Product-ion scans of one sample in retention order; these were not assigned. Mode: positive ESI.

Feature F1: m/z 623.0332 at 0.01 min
289.9402 (5)
291.9355 (4)
331.9526 (10)
351.9593 (6)
353.9523 (4)
393.9687 (16)
413.9748 (12)
415.9718 (12)
455.9853 (15)
457.9836 (4)
475.9932 (16)
477.9881 (31)
540.0053 (99)
541.0109 (9)
558.0162 (27)
623.0318 (100)

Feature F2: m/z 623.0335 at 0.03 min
269.9361 (4)
290.9250 (5)
331.9533 (7)
351.9551 (5)
393.9704 (13)
413.9749 (10)
415.9716 (11)
455.9883 (16)
457.9812 (6)
475.9945 (14)
477.9879 (30)
540.0057 (92)
541.0074 (9)
558.0155 (31)
623.0317 (100)

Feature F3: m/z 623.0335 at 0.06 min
125.9907 (4)
289.9426 (4)
331.9519 (7)
351.9589 (6)
353.9531 (4)
393.9698 (12)
413.9764 (11)
415.9720 (12)
455.9886 (14)
457.9838 (6)
475.9933 (15)
477.9886 (29)
540.0055 (82)
541.0082 (9)
558.0158 (27)
623.0320 (100)

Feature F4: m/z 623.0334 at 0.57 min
289.9455 (5)
331.9522 (8)
351.9584 (7)
373.9644 (4)
393.9696 (15)
413.9766 (10)
415.9716 (9)
455.9883 (15)
457.9814 (4)
475.9937 (15)
477.9877 (36)
540.0060 (87)
541.0073 (9)
558.0156 (23)
623.0312 (100)

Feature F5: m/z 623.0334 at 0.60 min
289.9409 (4)
331.9543 (6)
351.9576 (4)
393.9706 (15)
413.9780 (7)
415.9699 (11)
455.9879 (13)
475.9938 (17)
477.9897 (28)
478.9879 (4)
540.0057 (84)
541.0076 (7)
558.0167 (27)
559.0167 (4)
623.0309 (100)

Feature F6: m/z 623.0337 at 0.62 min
289.9416 (6)
331.9516 (10)
351.9582 (7)
353.9590 (4)
373.9659 (4)
393.9706 (19)
413.9784 (14)
415.9714 (13)
455.9880 (15)
457.9807 (5)
475.9922 (19)
477.9891 (36)
540.0057 (96)
541.0107 (10)
558.0168 (25)
623.0320 (100)

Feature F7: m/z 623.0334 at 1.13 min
269.9362 (4)
289.9401 (5)
331.9547 (8)
351.9592 (8)
353.9576 (6)
393.9706 (17)
413.9756 (12)
415.9727 (11)
455.9869 (17)
457.9830 (4)
475.9930 (18)
477.9883 (31)
540.0064 (89)
541.0092 (15)
558.0168 (27)
623.0315 (100)

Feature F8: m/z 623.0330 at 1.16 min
289.9431 (5)
331.9523 (9)
333.9489 (4)
351.9613 (7)
393.9707 (16)
395.9672 (5)
413.9764 (14)
415.9727 (12)
455.9888 (16)
457.9832 (7)
475.9944 (17)
477.9895 (37)
540.0075 (93)
541.0108 (13)
558.0181 (26)
559.0233 (5)
623.0325 (100)

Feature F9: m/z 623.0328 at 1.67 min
289.9427 (4)
331.9516 (6)
351.9584 (5)
353.9583 (5)
393.9710 (17)
413.9778 (11)
415.9716 (12)
455.9860 (15)
475.9919 (12)
477.9901 (33)
478.9914 (5)
540.0054 (91)
541.0115 (6)
558.0174 (21)
623.0314 (100)

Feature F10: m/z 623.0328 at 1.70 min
269.9345 (4)
289.9420 (6)
291.9401 (4)
331.9505 (7)
351.9593 (7)
353.9533 (4)
393.9716 (22)
413.9787 (11)
415.9740 (10)
455.9863 (18)
457.9839 (6)
475.9950 (16)
477.9888 (37)
478.9909 (4)
540.0060 (100)
541.0104 (11)
558.0183 (32)
623.0317 (98)

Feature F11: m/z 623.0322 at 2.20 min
289.9419 (5)
311.9465 (4)
331.9538 (9)
351.9613 (4)
352.9410 (4)
393.9708 (14)
413.9739 (11)
415.9721 (12)
455.9872 (17)
475.9944 (17)
477.9897 (29)
540.0065 (92)
541.0119 (8)
558.0161 (29)
559.0181 (5)
623.0312 (100)

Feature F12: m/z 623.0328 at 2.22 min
289.9453 (5)
331.9543 (12)
353.9563 (4)
393.9692 (19)
413.9757 (11)
415.9765 (9)
455.9872 (17)
457.9781 (4)
475.9939 (14)
477.9868 (26)
478.9893 (4)
540.0062 (97)
541.0097 (12)
558.0176 (29)
623.0323 (100)

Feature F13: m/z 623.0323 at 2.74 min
289.9419 (5)
331.9530 (8)
351.9575 (6)
353.9568 (4)
393.9703 (16)
413.9746 (7)
415.9709 (12)
455.9901 (14)
475.9926 (15)
477.9896 (24)
478.9837 (4)
540.0063 (83)
541.0076 (9)
558.0167 (31)
623.0309 (100)

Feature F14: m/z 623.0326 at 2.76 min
290.9254 (4)
331.9516 (11)
351.9604 (7)
373.9621 (4)
393.9689 (20)
413.9750 (12)
415.9732 (11)
455.9845 (17)
457.9841 (9)
475.9911 (19)
477.9881 (45)
478.9786 (8)
540.0057 (95)
541.0063 (9)
558.0184 (30)
559.0231 (5)
623.0306 (100)

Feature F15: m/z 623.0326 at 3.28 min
289.9411 (4)
331.9530 (8)
351.9587 (5)
393.9720 (14)
413.9796 (7)
415.9727 (15)
455.9844 (13)
457.9842 (4)
475.9962 (17)
477.9874 (25)
540.0062 (76)
541.0082 (6)
558.0183 (26)
623.0319 (100)

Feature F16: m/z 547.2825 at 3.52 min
89.0595 (34)
133.0841 (100)
134.0892 (16)
136.0715 (6)
177.1120 (49)
178.1143 (9)
215.1039 (5)
221.1436 (15)
239.1006 (7)
244.1684 (7)
251.1012 (9)
279.1006 (5)
309.1917 (5)
327.2000 (5)
371.0904 (5)
375.1067 (6)
380.1417 (7)
381.1386 (5)
399.7321 (6)
456.4185 (5)
459.2802 (7)
460.2848 (6)

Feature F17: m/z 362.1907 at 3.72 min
203.1158 (15)
209.0788 (25)
217.0539 (14)
359.6824 (22)
362.1872 (100)

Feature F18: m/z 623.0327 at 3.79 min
269.9380 (4)
289.9427 (5)
331.9521 (7)
351.9579 (7)
393.9706 (19)
413.9783 (8)
415.9711 (11)
455.9878 (16)
457.9823 (6)
475.9936 (18)
477.9881 (30)
540.0062 (83)
541.0119 (6)
558.0163 (22)
623.0319 (100)

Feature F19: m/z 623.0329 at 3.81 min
289.9406 (6)
331.9538 (7)
333.9483 (6)
351.9617 (5)
353.9621 (5)
393.9688 (16)
413.9756 (12)
415.9706 (8)
455.9885 (16)
457.9816 (6)
475.9928 (18)
477.9895 (36)
540.0057 (97)
541.0090 (7)
558.0162 (27)
623.0322 (100)

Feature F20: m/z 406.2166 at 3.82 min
89.0614 (6)
120.0814 (5)
246.1210 (5)
403.2022 (5)
403.7078 (6)
406.2175 (100)

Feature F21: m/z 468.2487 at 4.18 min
110.0684 (13)
121.0871 (5)
149.0567 (4)
156.0739 (20)
180.0990 (5)
209.0869 (4)
272.0999 (6)
285.1585 (17)
303.1741 (5)
309.1356 (4)
335.1084 (4)
343.1660 (32)
344.1716 (100)
345.1732 (26)
346.1888 (5)
468.2504 (9)

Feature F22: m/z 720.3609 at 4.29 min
419.1619 (6)
467.6688 (5)
472.2083 (100)
473.2099 (34)
474.2148 (9)
512.7463 (5)
595.2742 (6)
596.2783 (5)
720.3653 (48)

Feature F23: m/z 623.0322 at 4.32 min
289.9402 (5)
331.9522 (5)
351.9572 (4)
353.9552 (4)
393.9695 (19)
413.9745 (8)
415.9738 (14)
455.9878 (18)
457.9816 (4)
475.9911 (16)
477.9893 (31)
478.9832 (4)
540.0063 (95)
541.0051 (9)
558.0166 (32)
623.0313 (100)

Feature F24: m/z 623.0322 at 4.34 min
289.9433 (4)
329.9593 (4)
331.9514 (8)
351.9597 (4)
393.9701 (19)
413.9798 (11)
415.9710 (10)
455.9852 (15)
457.9867 (6)
475.9939 (14)
477.9868 (35)
478.9872 (6)
540.0052 (92)
541.0112 (8)
558.0164 (28)
559.0170 (5)
623.0314 (100)

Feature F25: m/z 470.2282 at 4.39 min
123.0394 (6)
166.0827 (8)
167.0861 (5)
168.0615 (5)
180.1006 (100)
181.1077 (6)
229.0448 (5)
301.1488 (13)
303.1731 (9)
328.1161 (6)
345.1399 (18)
346.1227 (9)
347.1587 (10)
383.0858 (6)
401.0826 (6)

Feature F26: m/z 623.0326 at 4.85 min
125.9892 (4)
289.9385 (4)
331.9535 (9)
333.9484 (4)
351.9561 (6)
352.9446 (4)
393.9702 (14)
395.9645 (5)
413.9739 (10)
415.9725 (11)
455.9871 (21)
457.9842 (5)
475.9935 (14)
477.9887 (36)
478.9872 (5)
540.0062 (95)
541.0099 (13)
558.0176 (27)
623.0302 (100)

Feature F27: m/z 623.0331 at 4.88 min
287.9456 (4)
331.9515 (8)
351.9606 (4)
353.9563 (4)
393.9688 (14)
413.9755 (10)
415.9725 (10)
455.9871 (15)
457.9817 (5)
475.9941 (22)
477.9889 (35)
478.9829 (4)
540.0049 (86)
541.0085 (9)
558.0157 (27)
623.0325 (100)

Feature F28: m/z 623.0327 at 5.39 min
289.9423 (4)
311.9436 (3)
331.9554 (11)
353.9541 (4)
393.9711 (17)
413.9781 (7)
415.9710 (9)
455.9882 (16)
457.9817 (7)
475.9911 (16)
477.9904 (32)
478.9889 (5)
540.0060 (79)
541.0085 (9)
558.0184 (25)
623.0330 (100)

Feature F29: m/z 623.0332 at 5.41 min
269.9362 (4)
289.9435 (4)
331.9511 (10)
351.9572 (4)
353.9610 (5)
393.9696 (22)
413.9755 (13)
415.9721 (12)
455.9827 (12)
457.9804 (6)
475.9905 (16)
477.9877 (37)
478.9833 (6)
540.0052 (93)
541.0090 (11)
558.0144 (29)
623.0334 (100)

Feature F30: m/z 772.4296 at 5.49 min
120.0792 (4)
180.1009 (62)
181.0992 (6)
182.1067 (4)
197.0717 (5)
303.1692 (97)
304.1694 (24)
345.1705 (5)
357.1811 (90)
358.1828 (22)
366.2330 (4)
482.2637 (100)
483.2705 (18)
484.2682 (5)
647.3493 (22)
648.3446 (9)
649.3564 (10)

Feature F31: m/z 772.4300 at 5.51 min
124.0768 (4)
180.1010 (61)
181.1082 (4)
194.1185 (3)
279.1219 (3)
303.1696 (100)
304.1711 (12)
305.1745 (4)
345.1806 (6)
357.1797 (80)
358.1860 (19)
359.1909 (6)
482.2620 (71)
483.2699 (31)
484.2675 (6)
647.3456 (38)
648.3435 (12)

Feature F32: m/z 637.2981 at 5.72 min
205.0892 (3)
211.0668 (4)
212.0654 (4)
224.0627 (28)
225.0670 (5)
311.1418 (4)
313.1485 (23)
335.1336 (100)
336.1342 (25)
337.1468 (4)
345.1492 (3)
347.1346 (30)
348.1382 (10)
387.1321 (13)
389.1485 (6)
492.1958 (4)
512.2236 (4)
617.2855 (6)
637.2956 (29)

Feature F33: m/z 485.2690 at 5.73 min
162.1113 (100)
163.1153 (11)
281.0975 (3)
342.1721 (4)
426.1964 (12)

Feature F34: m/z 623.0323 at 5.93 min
289.9448 (4)
331.9530 (6)
393.9643 (10)
413.9753 (10)
415.9759 (6)
455.9856 (14)
475.9899 (12)
477.9877 (29)
540.0048 (81)
541.0093 (9)
558.0193 (23)
623.0319 (100)

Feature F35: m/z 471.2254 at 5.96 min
80.9458 (8)
123.0398 (3)
413.2661 (20)
414.2638 (8)
429.2324 (8)
435.2473 (100)
436.2534 (23)
437.2558 (7)
447.2408 (7)

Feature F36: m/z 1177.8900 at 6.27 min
339.2669 (3)
357.2781 (81)
358.2808 (21)
359.2823 (3)
375.2878 (39)
376.2909 (7)
393.3011 (7)
767.5844 (11)
768.5854 (4)
785.5938 (100)
786.5969 (52)
787.5970 (13)

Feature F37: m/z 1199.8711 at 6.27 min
415.2810 (77)
416.2855 (21)
433.2910 (8)
807.5745 (100)
808.5789 (59)
809.5828 (16)
810.5859 (3)

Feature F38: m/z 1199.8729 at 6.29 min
415.2191 (5)
415.2806 (100)
416.2799 (19)
433.2950 (5)
434.2980 (4)
807.5754 (63)
808.5775 (32)
809.5889 (9)

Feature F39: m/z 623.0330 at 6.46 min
269.9332 (8)
290.9255 (4)
331.9488 (7)
351.9603 (6)
373.9626 (7)
393.9706 (19)
413.9728 (13)
415.9697 (17)
455.9854 (12)
475.9946 (13)
477.9889 (36)
540.0047 (92)
541.0082 (11)
558.0151 (34)
623.0304 (100)

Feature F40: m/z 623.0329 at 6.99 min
125.9908 (6)
267.9438 (6)
289.9426 (6)
291.9417 (5)
331.9524 (5)
333.9432 (5)
351.9567 (5)
393.9684 (17)
413.9737 (13)
415.9765 (9)
455.9854 (15)
457.9755 (5)
475.9892 (15)
477.9898 (35)
540.0060 (88)
541.0084 (14)
558.0141 (36)
623.0316 (100)

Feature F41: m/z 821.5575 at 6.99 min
352.8937 (3)
821.5569 (100)

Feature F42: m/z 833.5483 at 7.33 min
80.9467 (26)
82.9439 (18)
379.1785 (8)
421.2639 (5)
455.3154 (69)
456.3207 (15)
457.2456 (100)
458.2490 (27)
459.2419 (42)
460.2471 (9)
831.3900 (5)

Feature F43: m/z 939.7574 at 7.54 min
339.2194 (3)
345.2360 (50)
357.2285 (5)
639.4869 (100)
640.4899 (40)
641.4924 (10)

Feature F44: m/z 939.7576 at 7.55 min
339.2174 (4)
345.2374 (42)
357.2298 (6)
639.4868 (100)
640.4896 (39)
641.4904 (6)

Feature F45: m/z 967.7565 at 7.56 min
123.0414 (4)
345.2362 (21)
346.2419 (10)
662.4682 (3)
663.4935 (5)
665.4836 (5)
667.4855 (100)
668.4882 (37)
669.4885 (9)

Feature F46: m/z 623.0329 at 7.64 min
289.9420 (8)
290.9241 (7)
291.9359 (8)
323.2511 (16)
331.9484 (5)
351.9640 (8)
353.9516 (7)
373.9607 (5)
393.9676 (24)
413.9729 (8)
415.9702 (10)
455.9872 (26)
457.9846 (6)
475.9922 (18)
477.0025 (4)
477.9878 (37)
540.0065 (90)
541.0103 (8)
558.0153 (34)
559.0169 (4)
623.0317 (100)

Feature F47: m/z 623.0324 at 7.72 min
321.2387 (100)
322.2426 (27)
323.2451 (5)
455.9825 (3)
477.9888 (6)
540.0090 (9)
558.0162 (4)
623.0310 (21)

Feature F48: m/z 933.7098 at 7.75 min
123.0393 (6)
237.1079 (4)
337.2003 (5)
343.2201 (79)
344.2199 (7)
577.2460 (4)
635.3154 (3)
635.4526 (100)
636.4632 (43)
637.4630 (11)
641.4744 (8)
663.4575 (4)

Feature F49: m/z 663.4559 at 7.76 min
123.0429 (6)
191.0747 (5)
237.1012 (5)
343.2231 (100)
344.2213 (11)
344.2594 (5)
363.1429 (5)
365.1537 (5)
367.1704 (5)
661.3531 (5)
663.4542 (12)

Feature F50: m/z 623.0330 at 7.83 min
287.9500 (4)
291.9353 (5)
321.2387 (11)
331.9525 (10)
332.9392 (4)
333.9483 (5)
351.9622 (7)
353.9583 (5)
393.9684 (20)
413.9789 (6)
415.9735 (13)
455.9841 (16)
457.9818 (6)
475.9938 (14)
477.9891 (33)
478.9788 (4)
540.0060 (85)
541.0066 (11)
558.0211 (26)
559.0136 (4)
623.0326 (100)

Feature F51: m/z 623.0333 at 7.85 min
269.9394 (6)
321.2403 (4)
331.9515 (8)
333.9511 (5)
351.9593 (5)
393.9719 (10)
413.9742 (10)
415.9730 (18)
455.9871 (12)
475.9885 (11)
477.9894 (27)
478.9824 (5)
540.0081 (80)
541.0085 (10)
558.0163 (34)
559.0216 (4)
623.0323 (100)

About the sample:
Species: Homo sapiens
Acquired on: maXis
Study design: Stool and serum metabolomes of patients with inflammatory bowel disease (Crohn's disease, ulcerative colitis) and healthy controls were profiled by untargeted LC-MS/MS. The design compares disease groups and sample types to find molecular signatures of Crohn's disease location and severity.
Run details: material: feces; clinical group: ulcerative colitis
Project: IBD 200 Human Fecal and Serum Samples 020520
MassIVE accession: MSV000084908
